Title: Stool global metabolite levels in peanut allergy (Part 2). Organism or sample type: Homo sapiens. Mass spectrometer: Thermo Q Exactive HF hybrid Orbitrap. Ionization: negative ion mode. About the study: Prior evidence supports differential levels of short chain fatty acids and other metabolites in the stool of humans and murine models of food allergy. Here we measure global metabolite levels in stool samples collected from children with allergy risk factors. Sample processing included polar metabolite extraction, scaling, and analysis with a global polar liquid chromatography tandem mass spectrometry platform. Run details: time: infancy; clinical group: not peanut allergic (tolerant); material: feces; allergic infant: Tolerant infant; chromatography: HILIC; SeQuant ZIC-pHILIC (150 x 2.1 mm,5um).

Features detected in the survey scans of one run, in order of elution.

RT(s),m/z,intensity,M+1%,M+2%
1389,145.0500,3.7e4,-,-
1390,101.0234,4.3e4,-,-
1391,131.0708,4.5e4,-,-
1393,122.9667,1.6e5,-,-
1393,328.8790,7.1e4,-,-
1394,222.9145,1.6e5,-,-
1395,93.0178,4.3e4,-,-
1395,96.9763,3.8e4,-,-
1395,94.9632,3.7e4,-,-
1395,128.0345,3.6e4,-,-
1398,102.0551,5.3e4,-,-
1399,121.0287,1.6e5,6,-
1399,115.0755,1.1e5,-,-
1399,288.8866,6.8e4,-,-
1399,89.0085,6.3e4,-,-
1399,91.0389,5.7e4,-,-
1399,255.9005,5.0e4,-,-
1399,96.9591,4.0e4,-,-
1401,89.0381,5.1e4,-,-
1402,122.9667,1.5e5,-,-
1403,89.0385,7.2e4,-,-
1405,134.9604,9.8e4,-,-
1405,101.0233,5.8e4,-,-
1413,93.0003,7.9e4,-,-
1413,114.0551,4.8e4,-,-
1418,89.0080,7.1e4,-,-
1418,129.0550,4.1e4,-,-
1419,91.0388,5.6e4,-,-
1421,89.0387,7.1e4,-,-
1421,89.0086,5.6e4,-,-
1422,96.9591,4.1e4,-,-
1425,89.0382,6.6e4,-,-
1427,114.0551,5.0e4,-,-
1429,102.0550,7.1e4,-,-
1430,117.0184,5.0e4,-,-
1430,101.0234,4.4e4,-,-
1431,89.0085,6.1e4,-,-
1433,114.0551,3.9e4,-,-
1438,93.0178,4.4e4,-,-
1439,89.0384,6.8e4,-,-
1440,93.0003,7.3e4,-,-
1442,105.9350,4.2e4,-,-
1443,94.9632,3.8e4,-,-
1444,121.0286,1.5e5,6,-
1446,129.0549,4.6e4,-,-
1447,89.0386,6.9e4,-,-
1448,143.1071,2.0e5,-,-
1448,114.0551,3.8e4,-,-
1448,96.9591,3.7e4,-,-
1454,89.0080,7.1e4,-,-
1456,89.0383,6.8e4,-,-
1459,102.0551,5.3e4,-,-
1459,93.0178,3.8e4,-,-
1461,114.0552,4.8e4,-,-
1464,101.0234,4.3e4,-,-
1464,93.0178,3.7e4,-,-
1465,89.0384,7.2e4,-,-
1468,93.0002,7.9e4,-,-
1468,105.9350,4.4e4,-,-
1473,94.9627,3.6e4,-,-
1474,101.0234,4.4e4,-,-
1476,102.0550,4.8e4,-,-
1477,74.9927,1.3e5,-,-
1478,89.0385,7.2e4,-,-
1478,89.0077,5.3e4,-,-
1480,117.0184,4.9e4,-,-
1480,128.0346,4.1e4,-,-
1482,89.0082,7.4e4,-,-
1482,94.9629,3.7e4,-,-
1485,91.0388,5.1e4,-,-
1493,105.9349,3.8e4,-,-
1500,101.0234,4.3e4,-,-
1500,96.9764,3.9e4,-,-
1501,89.0385,7.7e4,-,-
1502,102.0550,4.4e4,-,-
1504,91.0383,5.3e4,-,-
1510,101.0235,4.7e4,-,-
1511,129.0550,5.4e4,-,-
1511,94.9632,4.1e4,-,-
1511,92.0333,3.9e4,-,-
1511,115.0391,3.8e4,-,-
1514,117.0185,5.1e4,-,-
1514,93.0178,4.7e4,-,-
1514,101.9798,3.8e4,-,-
1515,131.0706,5.0e4,-,-
1515,100.9660,4.2e4,-,-
1516,145.0499,4.2e4,-,-
1518,89.0384,7.6e4,-,-
1518,101.0026,4.4e4,-,-
1519,93.0178,5.0e4,-,-
1522,101.0234,4.7e4,-,-
1522,129.0549,4.3e4,-,-
1523,96.9763,3.7e4,-,-
1526,117.0183,5.4e4,-,-
1527,105.9349,4.7e4,-,-
1527,102.0550,4.3e4,-,-
1529,101.9799,4.6e4,-,-
1529,117.0548,3.6e4,-,-
1531,89.0081,7.9e4,-,-
1531,100.9663,4.8e4,-,-
